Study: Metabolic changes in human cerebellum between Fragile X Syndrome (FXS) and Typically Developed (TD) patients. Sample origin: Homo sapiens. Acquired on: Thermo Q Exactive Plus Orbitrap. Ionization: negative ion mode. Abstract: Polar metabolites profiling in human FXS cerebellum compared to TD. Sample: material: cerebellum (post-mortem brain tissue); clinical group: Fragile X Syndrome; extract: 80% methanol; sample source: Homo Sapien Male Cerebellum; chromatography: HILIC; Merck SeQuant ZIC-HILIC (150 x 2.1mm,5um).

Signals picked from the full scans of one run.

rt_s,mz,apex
778,317.025,2.1e4
780,199.097,2.6e4
780,301.051,2.5e4
780,183.102,2.3e4
781,145.051,1.7e5
781,131.082,1.2e5
781,136.051,9.4e4
781,131.035,9.2e4
781,109.941,3.8e4
781,184.967,2.6e4
781,355.188,2.2e4
781,212.094,2.2e4
781,229.024,2.1e4
781,122.032,1.9e4
781,313.022,1.8e4
781,83.013,1.8e4
783,195.086,1.3e5
784,100.984,1.6e5
784,97.028,3.3e4
784,116.923,2.9e4
784,110.999,2.3e4
784,155.070,2.2e4
784,152.071,1.8e4
785,201.113,2.6e4
785,215.906,2.3e4
785,164.954,2.2e4
785,96.976,2.1e4
785,251.053,1.9e4
787,157.051,1.6e5
787,130.040,1.3e5
787,172.062,1.1e5
787,187.062,8.1e4
787,93.008,6.0e4
787,225.089,4.6e4
787,135.055,4.1e4
787,243.100,3.8e4
787,178.060,3.8e4
787,140.046,3.7e4
787,229.084,3.4e4
787,255.100,3.4e4
787,96.055,2.9e4
787,151.062,2.8e4
787,237.090,2.8e4
787,133.059,2.6e4
787,241.084,2.5e4
787,153.030,2.4e4
787,144.066,2.3e4
787,108.044,1.9e4
787,251.105,1.8e4
788,137.023,1.9e4
790,154.061,2.7e4
790,138.019,2.6e4
790,140.965,2.5e4
790,140.071,2.4e4
791,92.928,1.6e5
791,184.062,4.7e4
793,131.035,1.8e5
793,91.029,1.7e5
793,118.040,1.4e5
793,175.062,1.4e5
793,121.051,1.2e5
793,162.066,1.1e5
793,189.078,1.1e5
793,105.045,9.4e4
793,202.073,8.7e4
793,160.051,8.2e4
793,173.046,6.7e4
793,146.035,6.5e4
793,133.040,6.5e4
793,216.089,5.6e4
793,146.071,5.5e4
793,228.089,5.3e4
793,200.094,5.2e4
793,201.078,5.0e4
793,164.046,5.0e4
793,151.050,4.8e4
793,190.073,4.8e4
793,139.050,4.6e4
793,116.024,4.4e4
793,225.089,4.2e4
793,213.089,4.1e4
793,183.067,4.0e4
793,179.057,3.4e4
793,255.100,3.2e4
793,164.082,3.2e4
793,193.072,3.1e4
793,161.082,3.1e4
793,226.073,3.1e4
793,242.105,2.8e4
793,232.084,2.7e4
793,271.095,2.5e4
793,246.100,2.5e4
793,239.105,2.3e4
793,257.116,2.3e4
793,127.039,2.1e4
793,240.089,2.0e4
793,258.100,1.9e4
793,118.950,1.9e4
793,99.044,1.9e4
794,129.055,1.7e5
